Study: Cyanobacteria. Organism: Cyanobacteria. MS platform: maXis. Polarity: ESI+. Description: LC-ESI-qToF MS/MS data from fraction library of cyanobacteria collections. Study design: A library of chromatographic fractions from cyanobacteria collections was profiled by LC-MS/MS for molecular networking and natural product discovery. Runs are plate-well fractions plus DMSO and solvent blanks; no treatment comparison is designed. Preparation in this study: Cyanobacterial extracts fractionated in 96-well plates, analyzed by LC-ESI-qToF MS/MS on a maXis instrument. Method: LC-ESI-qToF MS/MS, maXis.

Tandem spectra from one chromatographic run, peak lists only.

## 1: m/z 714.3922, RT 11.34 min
m/z | abundance [%]
214.135 | 27
270.982 | 27
284.268 | 28
287.148 | 30
290.876 | 28
294.932 | 28
297.189 | 24
320.867 | 25
337.215 | 31
352.841 | 31
355.871 | 28
362.922 | 30
364.919 | 26
448.900 | 28
475.940 | 30
515.899 | 26
522.586 | 28
577.351 | 24
617.397 | 26
644.374 | 25
649.438 | 47
659.399 | 25
693.785 | 26
701.565 | 33
710.380 | 30
711.427 | 76
711.782 | 28
712.422 | 100

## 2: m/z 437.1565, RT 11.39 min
m/z | abundance [%]
135.903 | 53
165.012 | 51
184.889 | 41
185.888 | 48
214.251 | 44
242.282 | 56
243.732 | 44
262.150 | 44
265.959 | 34
300.985 | 43
310.005 | 51
320.858 | 100
322.876 | 38
337.083 | 49
367.074 | 39
397.195 | 43
399.189 | 40
434.300 | 39
434.802 | 53
435.171 | 40
435.230 | 58
435.333 | 42

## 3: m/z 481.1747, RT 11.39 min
m/z | abundance [%]
144.997 | 29
167.025 | 24
169.096 | 19
185.073 | 22
226.254 | 24
229.209 | 22
243.940 | 22
254.283 | 38
256.261 | 19
265.960 | 21
268.295 | 21
279.097 | 19
280.315 | 24
291.235 | 27
352.391 | 25
394.060 | 21
421.133 | 28
439.266 | 25
441.300 | 100
442.299 | 21
450.258 | 28
463.410 | 20
478.227 | 19
478.287 | 24
478.494 | 16
479.237 | 22
479.392 | 24
481.177 | 17

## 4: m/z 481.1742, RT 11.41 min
m/z | abundance [%]
98.058 | 18
107.967 | 17
117.101 | 17
136.112 | 15
155.076 | 18
158.963 | 22
174.941 | 16
187.052 | 19
191.096 | 16
215.132 | 17
216.922 | 16
235.046 | 18
243.939 | 23
268.315 | 21
293.175 | 28
317.283 | 21
343.220 | 24
411.143 | 21
411.747 | 21
433.344 | 17
441.295 | 100
442.303 | 33
467.223 | 16
477.809 | 19
478.360 | 17
479.243 | 31
479.279 | 25
479.446 | 20

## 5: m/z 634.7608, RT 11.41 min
m/z | abundance [%]
108.081 | 9
129.986 | 9
158.964 | 22
158.986 | 13
173.079 | 10
195.991 | 10
226.951 | 100
265.162 | 10
295.322 | 9
310.289 | 10
320.860 | 16
323.771 | 11
333.954 | 12
362.924 | 45
363.917 | 13
389.263 | 10
430.913 | 63
466.238 | 10
469.105 | 10
469.926 | 11
498.886 | 21
564.360 | 14
569.311 | 35
570.323 | 19
593.476 | 10
625.931 | 10
632.098 | 12
633.111 | 20

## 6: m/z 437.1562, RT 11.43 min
m/z | abundance [%]
123.096 | 39
128.154 | 46
149.024 | 37
184.895 | 79
210.112 | 51
236.978 | 38
252.877 | 41
253.868 | 37
265.963 | 35
271.965 | 39
301.967 | 34
315.156 | 36
320.868 | 42
323.116 | 34
340.185 | 38
353.188 | 35
366.224 | 33
367.322 | 54
369.262 | 46
379.210 | 71
387.228 | 41
400.379 | 42
406.198 | 44
434.297 | 100
435.217 | 34
435.256 | 41
435.299 | 69
435.337 | 34

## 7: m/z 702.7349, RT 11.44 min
m/z | abundance [%]
129.986 | 11
158.964 | 41
226.952 | 100
227.951 | 10
242.925 | 10
247.209 | 8
271.070 | 8
295.979 | 8
303.147 | 9
362.921 | 44
401.937 | 14
402.229 | 8
403.128 | 9
407.483 | 9
428.934 | 9
430.914 | 86
431.917 | 12
461.412 | 8
464.379 | 8
498.904 | 15
499.896 | 8
502.922 | 8
563.481 | 9
566.881 | 15
616.877 | 8
634.868 | 15
639.406 | 23
699.957 | 10

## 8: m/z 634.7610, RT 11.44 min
m/z | abundance [%]
133.088 | 11
135.104 | 12
158.966 | 56
213.076 | 14
215.147 | 13
226.951 | 67
227.958 | 13
247.202 | 11
265.961 | 11
294.936 | 35
296.997 | 11
323.363 | 11
362.925 | 100
363.931 | 19
377.206 | 12
430.911 | 78
498.902 | 28
563.537 | 11
566.911 | 19
570.312 | 16
595.504 | 13
610.404 | 12
617.428 | 12
618.688 | 13
632.386 | 14
632.455 | 13
632.601 | 15
632.766 | 13

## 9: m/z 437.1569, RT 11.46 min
m/z | abundance [%]
149.025 | 52
184.889 | 59
185.892 | 55
205.112 | 66
227.151 | 61
242.290 | 55
244.258 | 54
252.884 | 54
266.172 | 59
291.981 | 78
296.162 | 54
299.091 | 58
300.969 | 61
315.164 | 55
320.867 | 90
349.180 | 63
374.957 | 54
376.280 | 59
391.294 | 59
397.959 | 69
399.215 | 54
406.212 | 82
434.202 | 99
434.289 | 100
434.733 | 68
435.181 | 62
435.237 | 70
435.393 | 58

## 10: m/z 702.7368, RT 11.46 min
m/z | abundance [%]
90.975 | 11
121.102 | 10
138.138 | 10
156.988 | 11
158.966 | 26
160.973 | 12
182.153 | 10
184.888 | 14
226.953 | 74
227.952 | 10
241.173 | 9
265.967 | 13
294.943 | 12
337.140 | 9
362.926 | 32
430.842 | 10
430.914 | 100
439.185 | 9
469.934 | 9
498.904 | 16
518.300 | 11
566.890 | 13
634.885 | 12
670.481 | 13
698.981 | 9
699.503 | 23
700.687 | 9
701.019 | 11

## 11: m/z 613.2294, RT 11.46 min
m/z | abundance [%]
149.046 | 54
156.074 | 50
158.962 | 54
207.035 | 44
226.938 | 49
226.962 | 43
239.994 | 61
281.060 | 40
297.242 | 42
328.971 | 47
340.936 | 40
343.015 | 57
355.074 | 94
357.065 | 43
373.075 | 44
425.874 | 43
435.186 | 40
454.502 | 39
481.280 | 44
490.241 | 41
520.558 | 40
566.539 | 40
592.209 | 50
610.184 | 44
610.525 | 44
611.188 | 58
611.424 | 100
611.520 | 45

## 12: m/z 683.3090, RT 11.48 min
m/z | abundance [%]
133.091 | 86
179.099 | 60
207.972 | 63
209.038 | 79
214.119 | 65
226.954 | 67
228.957 | 70
244.128 | 62
247.204 | 60
263.161 | 65
283.267 | 63
312.303 | 75
362.929 | 71
447.902 | 65
460.432 | 62
522.602 | 67
538.835 | 84
547.941 | 81
566.907 | 70
612.529 | 76
613.348 | 76
614.334 | 100
617.489 | 62
625.955 | 75
653.421 | 78
680.413 | 68
681.320 | 75
681.426 | 89

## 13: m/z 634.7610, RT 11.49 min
m/z | abundance [%]
95.069 | 8
98.037 | 8
135.119 | 9
158.965 | 24
226.952 | 100
227.953 | 8
310.320 | 8
311.308 | 10
326.241 | 8
326.331 | 8
347.097 | 8
362.927 | 88
363.935 | 8
364.975 | 8
366.962 | 8
430.918 | 53
431.094 | 9
431.930 | 10
498.904 | 9
500.959 | 8
519.266 | 10
521.582 | 9
564.826 | 8
569.319 | 13
598.402 | 8
615.581 | 8
631.587 | 11
632.456 | 8

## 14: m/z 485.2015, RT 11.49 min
m/z | abundance [%]
129.989 | 14
156.142 | 7
158.967 | 9
182.191 | 7
226.252 | 8
226.952 | 7
239.120 | 7
241.279 | 8
254.287 | 7
259.289 | 8
281.936 | 7
286.320 | 8
311.196 | 7
319.146 | 7
335.261 | 7
350.901 | 7
426.964 | 7
441.303 | 21
441.759 | 8
442.307 | 12
453.281 | 7
464.527 | 17
465.535 | 7
482.267 | 21
482.532 | 100
483.212 | 8
483.264 | 16
483.536 | 38

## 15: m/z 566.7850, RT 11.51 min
m/z | abundance [%]
90.978 | 9
91.978 | 6
108.083 | 6
132.039 | 6
158.964 | 19
197.983 | 8
226.950 | 88
227.955 | 10
254.290 | 6
265.956 | 6
282.272 | 7
282.312 | 7
284.305 | 7
291.192 | 6
294.938 | 28
314.270 | 8
360.164 | 7
362.926 | 100
363.934 | 11
373.316 | 8
430.914 | 51
431.903 | 7
497.324 | 7
522.565 | 12
523.572 | 8
529.312 | 8
563.839 | 6
564.629 | 8

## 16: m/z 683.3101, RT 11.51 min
m/z | abundance [%]
106.963 | 42
182.973 | 41
184.881 | 41
225.190 | 42
226.951 | 81
231.193 | 56
257.768 | 56
272.192 | 43
299.056 | 52
303.117 | 53
325.050 | 61
325.310 | 45
341.020 | 39
364.928 | 44
378.892 | 40
419.009 | 49
430.911 | 47
439.326 | 45
446.332 | 56
522.589 | 43
523.622 | 40
525.286 | 49
603.292 | 55
613.341 | 61
614.360 | 100
665.398 | 44
679.678 | 47
681.343 | 44

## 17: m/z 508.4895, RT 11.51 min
m/z | abundance [%]
155.143 | 68
213.112 | 58
226.953 | 95
265.970 | 88
268.958 | 56
270.321 | 59
282.316 | 68
310.973 | 67
314.825 | 58
330.112 | 61
360.909 | 82
381.194 | 59
385.156 | 67
421.214 | 100
423.126 | 65
437.248 | 61
438.233 | 73
441.284 | 77
442.313 | 67
444.245 | 61
464.518 | 62
469.800 | 79
470.335 | 86
471.341 | 71
471.798 | 82
480.510 | 67
494.563 | 70
498.950 | 79

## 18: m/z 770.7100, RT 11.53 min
m/z | abundance [%]
90.976 | 9
131.073 | 9
158.966 | 15
226.951 | 100
265.958 | 9
271.897 | 10
294.932 | 12
306.895 | 13
352.908 | 8
362.927 | 27
430.912 | 41
469.936 | 9
495.555 | 13
498.902 | 18
498.966 | 12
518.231 | 9
522.594 | 9
536.530 | 10
566.886 | 35
634.870 | 23
636.881 | 16
698.985 | 10
702.863 | 9
736.982 | 9
767.526 | 11
767.547 | 11
767.780 | 10
768.508 | 15

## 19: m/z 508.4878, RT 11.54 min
m/z | abundance [%]
111.037 | 71
157.105 | 80
200.097 | 75
214.252 | 67
254.293 | 92
256.299 | 89
259.281 | 77
265.951 | 69
277.107 | 69
302.985 | 92
331.176 | 69
334.950 | 71
366.705 | 72
371.166 | 84
373.166 | 71
392.199 | 66
425.188 | 75
438.241 | 100
439.146 | 72
442.303 | 72
443.306 | 66
450.504 | 75
463.262 | 72
481.514 | 72
494.940 | 74
505.117 | 79
506.514 | 95
506.561 | 90

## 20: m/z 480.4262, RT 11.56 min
m/z | abundance [%]
126.131 | 26
209.047 | 20
226.950 | 17
245.064 | 16
254.285 | 27
256.263 | 100
257.264 | 37
282.326 | 25
283.129 | 18
289.703 | 20
311.128 | 16
312.333 | 23
338.262 | 20
438.453 | 17
439.455 | 19
441.030 | 19
441.300 | 39
442.310 | 17
464.505 | 31
465.526 | 30
476.875 | 21
477.232 | 19
477.279 | 17
478.088 | 17
478.259 | 18
478.496 | 26
478.548 | 19
478.789 | 16

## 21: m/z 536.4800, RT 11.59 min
m/z | abundance [%]
86.005 | 26
130.998 | 30
141.052 | 31
173.090 | 42
186.087 | 31
226.947 | 27
254.287 | 33
259.067 | 30
265.963 | 100
266.916 | 27
266.967 | 39
270.314 | 27
282.286 | 26
284.249 | 33
284.295 | 41
305.231 | 27
326.881 | 33
362.935 | 34
368.392 | 27
401.066 | 27
415.295 | 29
427.210 | 27
470.404 | 29
491.828 | 34
533.580 | 50
533.809 | 37
534.311 | 29
534.581 | 32

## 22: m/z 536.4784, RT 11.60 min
m/z | abundance [%]
111.117 | 27
129.988 | 40
171.090 | 23
200.952 | 26
226.951 | 85
256.255 | 24
265.963 | 88
272.150 | 22
284.293 | 100
285.306 | 23
318.874 | 29
336.806 | 26
354.806 | 24
398.832 | 25
433.228 | 25
440.185 | 25
471.800 | 25
492.550 | 36
495.387 | 26
496.805 | 25
503.258 | 27
504.308 | 23
533.374 | 22
533.577 | 55
534.333 | 22
534.367 | 26
534.425 | 24
534.598 | 70

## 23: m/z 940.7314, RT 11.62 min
m/z | abundance [%]
158.962 | 8
200.949 | 9
226.950 | 40
265.963 | 17
297.935 | 10
333.942 | 8
357.205 | 9
360.100 | 13
362.934 | 8
410.349 | 9
430.916 | 15
431.924 | 11
469.942 | 9
494.567 | 28
495.573 | 14
498.897 | 12
503.258 | 9
522.596 | 100
523.599 | 37
524.610 | 11
566.887 | 9
590.298 | 11
594.889 | 8
634.872 | 16
673.899 | 15
773.476 | 9
773.864 | 9
860.012 | 10

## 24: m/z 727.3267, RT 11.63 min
m/z | abundance [%]
156.950 | 35
158.966 | 36
174.943 | 41
216.933 | 36
226.952 | 38
243.946 | 66
254.950 | 38
271.152 | 38
286.958 | 39
349.178 | 79
360.329 | 39
362.938 | 52
390.957 | 44
430.927 | 51
471.106 | 44
471.335 | 41
473.273 | 42
524.815 | 37
566.901 | 39
578.378 | 39
629.406 | 47
633.852 | 37
639.361 | 38
642.122 | 45
684.536 | 37
685.437 | 100
686.436 | 59
724.520 | 49

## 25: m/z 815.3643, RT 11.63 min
m/z | abundance [%]
133.088 | 41
150.129 | 38
200.953 | 85
226.953 | 100
265.960 | 46
270.975 | 40
294.939 | 34
320.855 | 41
324.904 | 40
336.309 | 40
337.138 | 35
443.070 | 38
452.522 | 39
472.330 | 42
494.548 | 33
510.862 | 49
512.289 | 46
515.896 | 52
517.070 | 35
522.601 | 54
523.589 | 35
566.891 | 34
576.962 | 50
703.874 | 45
729.388 | 36
751.466 | 38
767.728 | 39
811.549 | 44

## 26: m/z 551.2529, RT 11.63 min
m/z | abundance [%]
122.117 | 17
130.158 | 18
144.073 | 17
156.073 | 21
171.064 | 21
252.269 | 20
254.282 | 21
256.264 | 21
265.963 | 19
268.305 | 20
282.311 | 33
294.939 | 17
364.930 | 17
379.245 | 17
414.811 | 19
426.221 | 21
450.503 | 17
465.243 | 28
481.266 | 100
481.522 | 17
481.928 | 20
482.271 | 38
498.900 | 17
548.359 | 24
548.427 | 17
548.579 | 29
548.613 | 20
549.339 | 19

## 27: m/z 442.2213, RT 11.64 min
m/z | abundance [%]
128.112 | 65
129.990 | 82
132.982 | 87
184.891 | 76
270.107 | 76
275.102 | 64
304.969 | 87
315.152 | 75
341.192 | 69
371.157 | 69
385.288 | 100
399.239 | 95
439.244 | 67
439.345 | 71
439.507 | 73

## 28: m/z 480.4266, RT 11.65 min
m/z | abundance [%]
132.987 | 12
226.255 | 12
228.231 | 45
229.231 | 12
230.250 | 11
231.081 | 15
237.221 | 12
242.284 | 14
243.953 | 11
252.981 | 12
254.285 | 32
256.265 | 100
257.264 | 36
281.924 | 12
282.304 | 12
284.290 | 25
289.087 | 11
298.312 | 15
299.331 | 13
429.837 | 16
437.863 | 11
441.292 | 40
442.300 | 40
448.205 | 11
464.524 | 13
477.483 | 15
478.283 | 15
478.536 | 18

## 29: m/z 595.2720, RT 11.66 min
m/z | abundance [%]
158.964 | 35
173.082 | 33
215.115 | 26
226.954 | 60
244.943 | 25
252.874 | 48
259.073 | 27
282.312 | 28
282.352 | 29
294.937 | 35
311.300 | 28
339.284 | 26
357.149 | 26
362.943 | 62
380.421 | 25
430.922 | 26
434.981 | 25
458.939 | 29
460.926 | 29
466.536 | 25
471.414 | 26
509.263 | 25
525.285 | 100
526.291 | 49
593.230 | 42
593.336 | 31
593.438 | 27
593.584 | 39

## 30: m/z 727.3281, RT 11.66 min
m/z | abundance [%]
184.105 | 28
214.156 | 28
226.953 | 45
227.961 | 25
311.296 | 31
316.894 | 30
320.867 | 26
364.939 | 24
411.208 | 26
430.917 | 28
495.568 | 24
496.570 | 24
507.293 | 36
527.898 | 23
534.333 | 41
537.913 | 24
546.319 | 25
549.487 | 23
592.803 | 25
617.353 | 26
657.371 | 41
685.429 | 100
686.450 | 40
705.456 | 27
723.687 | 24
724.839 | 31
725.441 | 28
725.554 | 28

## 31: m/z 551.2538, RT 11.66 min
m/z | abundance [%]
129.984 | 45
130.152 | 40
156.084 | 50
226.954 | 39
239.045 | 36
254.284 | 60
256.260 | 37
271.202 | 38
272.228 | 44
279.188 | 40
284.332 | 36
287.151 | 57
293.182 | 54
303.168 | 49
305.098 | 41
362.911 | 43
381.136 | 39
425.224 | 37
464.517 | 44
468.171 | 38
478.549 | 40
481.267 | 100
488.769 | 53
518.838 | 42
548.479 | 43
548.582 | 55
549.333 | 56
549.421 | 37

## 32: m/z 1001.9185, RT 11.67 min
m/z | abundance [%]
226.951 | 18
311.233 | 8
362.932 | 8
388.858 | 9
430.916 | 24
443.306 | 7
482.519 | 7
492.537 | 8
496.020 | 8
498.910 | 9
498.946 | 7
522.597 | 100
522.703 | 7
523.601 | 70
538.246 | 9
542.998 | 9
634.856 | 9
642.834 | 7
651.172 | 8
667.890 | 8
702.870 | 12
710.333 | 7
729.448 | 9
770.853 | 9
815.482 | 9
933.753 | 8
961.832 | 7
997.571 | 10

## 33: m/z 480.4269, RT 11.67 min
m/z | abundance [%]
100.083 | 16
111.081 | 16
140.971 | 15
210.046 | 15
226.257 | 28
228.231 | 62
240.272 | 16
254.283 | 53
256.264 | 100
257.262 | 26
259.282 | 15
282.314 | 16
284.293 | 29
290.897 | 18
339.680 | 19
347.215 | 15
378.174 | 16
411.254 | 16
433.332 | 19
441.297 | 84
442.316 | 21
464.519 | 27
475.968 | 15
477.088 | 15
477.276 | 44
477.310 | 17
478.240 | 15
478.283 | 15

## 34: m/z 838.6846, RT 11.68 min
m/z | abundance [%]
90.978 | 8
135.005 | 8
153.055 | 7
158.964 | 29
208.940 | 7
226.951 | 100
227.214 | 8
227.957 | 10
265.967 | 11
287.159 | 8
354.938 | 7
362.925 | 18
390.861 | 7
401.937 | 7
429.966 | 7
430.913 | 14
431.902 | 7
434.289 | 7
494.568 | 7
549.049 | 7
566.890 | 18
634.872 | 10
635.911 | 8
702.863 | 33
770.851 | 18
771.468 | 12
772.505 | 12
812.826 | 7

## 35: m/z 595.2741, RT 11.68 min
m/z | abundance [%]
50.903 | 27
133.100 | 28
158.968 | 27
187.954 | 37
226.949 | 71
232.084 | 26
240.265 | 26
241.275 | 25
243.118 | 27
254.283 | 27
264.266 | 24
265.967 | 30
320.864 | 32
343.225 | 32
362.929 | 48
363.200 | 29
392.883 | 31
392.957 | 26
400.787 | 33
430.917 | 34
456.838 | 25
524.831 | 39
525.291 | 100
526.300 | 74
529.844 | 28
551.598 | 25
552.426 | 28
593.361 | 39

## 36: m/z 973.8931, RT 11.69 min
m/z | abundance [%]
147.871 | 8
158.965 | 18
159.974 | 8
173.077 | 7
226.951 | 57
228.952 | 8
256.973 | 9
362.925 | 23
394.062 | 7
430.912 | 24
469.927 | 9
494.568 | 100
495.565 | 58
496.586 | 8
498.902 | 12
522.600 | 11
523.598 | 12
634.888 | 7
669.929 | 7
673.888 | 10
702.868 | 9
751.387 | 7
770.866 | 18
837.903 | 7
840.890 | 7
903.577 | 8
907.754 | 8
909.293 | 7

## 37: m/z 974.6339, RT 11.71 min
m/z | abundance [%]
158.967 | 10
209.060 | 8
226.951 | 30
294.942 | 9
297.093 | 9
350.947 | 9
359.866 | 9
362.922 | 25
363.932 | 8
392.892 | 9
401.930 | 10
402.952 | 11
430.913 | 26
434.973 | 9
449.339 | 8
494.564 | 100
495.573 | 35
496.581 | 14
498.990 | 10
499.915 | 10
537.901 | 10
545.268 | 9
558.564 | 10
702.870 | 18
718.246 | 8
772.938 | 9
838.843 | 22
906.820 | 9

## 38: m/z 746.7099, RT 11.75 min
m/z | abundance [%]
149.102 | 29
155.108 | 28
158.962 | 48
200.951 | 31
226.952 | 62
266.970 | 32
310.924 | 45
311.191 | 28
360.296 | 31
362.914 | 30
371.173 | 34
375.777 | 29
379.916 | 31
430.931 | 33
442.229 | 31
457.858 | 32
498.936 | 35
509.954 | 31
543.935 | 28
546.914 | 28
555.469 | 32
608.940 | 38
677.785 | 29
709.370 | 100
710.394 | 55
726.371 | 28
743.595 | 31
744.828 | 41

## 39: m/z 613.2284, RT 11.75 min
m/z | abundance [%]
136.115 | 47
156.950 | 57
158.963 | 44
184.886 | 46
195.994 | 54
205.197 | 57
226.946 | 45
257.790 | 43
281.053 | 52
282.278 | 42
282.325 | 39
283.270 | 52
321.869 | 58
338.957 | 53
346.810 | 46
362.953 | 55
388.243 | 44
459.917 | 88
485.229 | 41
537.312 | 46
578.350 | 59
609.407 | 46
610.406 | 43
610.852 | 45
611.270 | 39
611.426 | 100
611.536 | 44
611.687 | 41

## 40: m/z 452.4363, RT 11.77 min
m/z | abundance [%]
109.074 | 30
158.963 | 30
209.034 | 37
226.952 | 44
257.061 | 29
305.167 | 31
373.238 | 31
385.249 | 39
386.179 | 32
393.213 | 100
405.312 | 30
414.179 | 32
450.206 | 37
450.280 | 35
450.478 | 38

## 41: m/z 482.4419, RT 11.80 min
m/z | abundance [%]
111.079 | 4
123.120 | 4
200.199 | 5
226.254 | 11
226.949 | 4
230.248 | 4
232.223 | 5
238.258 | 4
254.284 | 30
255.287 | 7
256.261 | 26
257.268 | 9
265.960 | 4
270.317 | 4
282.317 | 5
286.258 | 5
340.351 | 4
411.721 | 5
436.489 | 4
441.298 | 9
442.294 | 8
464.516 | 11
465.508 | 9
479.496 | 7
480.515 | 100
480.825 | 5

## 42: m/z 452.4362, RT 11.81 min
m/z | abundance [%]
121.970 | 70
180.109 | 65
215.030 | 67
217.043 | 89
217.110 | 87
252.870 | 70
258.791 | 65
318.934 | 80
330.152 | 94
336.850 | 72
364.943 | 70
378.402 | 70
381.311 | 76
385.144 | 76
385.187 | 81
402.813 | 100
409.011 | 70
412.201 | 70
413.266 | 65
419.254 | 70
419.743 | 81
450.222 | 61
450.318 | 72

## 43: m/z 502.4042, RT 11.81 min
m/z | abundance [%]
93.069 | 24
145.972 | 32
162.938 | 28
175.017 | 27
188.101 | 30
226.950 | 49
227.956 | 28
228.953 | 22
232.126 | 27
252.870 | 23
254.150 | 21
268.325 | 27
312.175 | 23
321.880 | 23
331.393 | 26
333.114 | 27
333.200 | 24
335.989 | 26
412.283 | 27
437.234 | 76
447.182 | 21
457.279 | 30
459.229 | 34
481.270 | 26
486.348 | 22
494.324 | 28
498.706 | 26
500.521 | 100

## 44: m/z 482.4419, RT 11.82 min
m/z | abundance [%]
101.081 | 8
226.251 | 22
228.232 | 8
230.246 | 13
235.260 | 9
240.267 | 13
245.950 | 7
254.285 | 38
255.291 | 9
257.263 | 9
258.280 | 17
259.287 | 12
265.098 | 7
265.947 | 6
270.278 | 7
282.312 | 7
284.292 | 8
286.302 | 6
334.786 | 8
339.258 | 8
349.183 | 7
380.107 | 8
391.183 | 7
441.297 | 24
449.112 | 7
464.523 | 36
479.242 | 7
480.516 | 100

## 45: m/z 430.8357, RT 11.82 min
m/z | abundance [%]
149.027 | 5
158.964 | 13
224.975 | 5
226.952 | 100
227.954 | 8
292.920 | 5
293.165 | 4
293.885 | 4
311.295 | 4
312.287 | 5
344.195 | 5
362.918 | 9
379.324 | 4
415.264 | 10
428.277 | 4
428.378 | 4
429.168 | 5
429.242 | 4
429.316 | 15

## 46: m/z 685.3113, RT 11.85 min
m/z | abundance [%]
120.985 | 6
149.143 | 7
150.131 | 6
158.965 | 15
199.098 | 6
218.926 | 7
226.191 | 5
226.952 | 15
252.892 | 6
266.966 | 7
269.208 | 6
282.050 | 6
350.149 | 6
360.031 | 7
381.057 | 7
430.084 | 6
430.919 | 11
442.802 | 6
469.785 | 9
469.923 | 6
485.903 | 8
520.576 | 6
523.606 | 6
529.796 | 6
602.317 | 9
619.523 | 10
683.431 | 100
683.583 | 7

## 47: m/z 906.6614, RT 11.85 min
m/z | abundance [%]
226.950 | 100
228.962 | 9
265.964 | 13
270.994 | 11
287.108 | 9
294.933 | 21
298.979 | 10
311.285 | 9
362.927 | 39
430.912 | 10
431.004 | 9
460.227 | 9
494.573 | 17
498.904 | 26
515.261 | 16
520.244 | 13
521.262 | 10
522.589 | 9
575.245 | 10
606.274 | 21
634.872 | 12
661.303 | 12
662.299 | 13
702.869 | 13
770.852 | 17
902.753 | 11
903.562 | 67
904.561 | 33

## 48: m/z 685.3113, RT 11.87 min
m/z | abundance [%]
150.127 | 4
205.157 | 4
219.189 | 4
226.953 | 10
265.964 | 9
271.080 | 7
311.936 | 4
376.746 | 4
382.341 | 4
441.247 | 5
467.206 | 5
497.291 | 5
517.370 | 5
619.513 | 5
664.463 | 8
665.448 | 5
666.455 | 10
682.616 | 6
683.434 | 100
683.544 | 4

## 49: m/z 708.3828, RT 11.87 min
m/z | abundance [%]
158.966 | 6
226.947 | 7
307.112 | 4
383.137 | 6
439.202 | 21
440.206 | 4
441.213 | 4
495.266 | 100
496.265 | 33
497.269 | 9
551.328 | 52
552.331 | 29
553.336 | 6
607.388 | 19
608.389 | 5
663.454 | 62
664.455 | 27
665.451 | 14
704.790 | 7

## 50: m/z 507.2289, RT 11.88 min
m/z | abundance [%]
142.065 | 23
145.076 | 18
193.993 | 20
227.126 | 23
242.931 | 22
243.950 | 22
253.253 | 19
254.293 | 19
270.144 | 26
270.969 | 20
287.175 | 19
295.138 | 20
320.183 | 23
390.880 | 20
437.159 | 21
437.236 | 100
441.295 | 20
442.299 | 24
459.213 | 24
466.196 | 21
471.259 | 22
492.556 | 20
503.812 | 20
504.366 | 23
504.506 | 64
504.826 | 19
505.222 | 22
505.327 | 24

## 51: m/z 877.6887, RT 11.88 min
m/z | abundance [%]
215.092 | 5
215.123 | 11
217.105 | 100
218.108 | 10
219.109 | 5
226.950 | 6
362.927 | 4
566.902 | 5
875.494 | 5
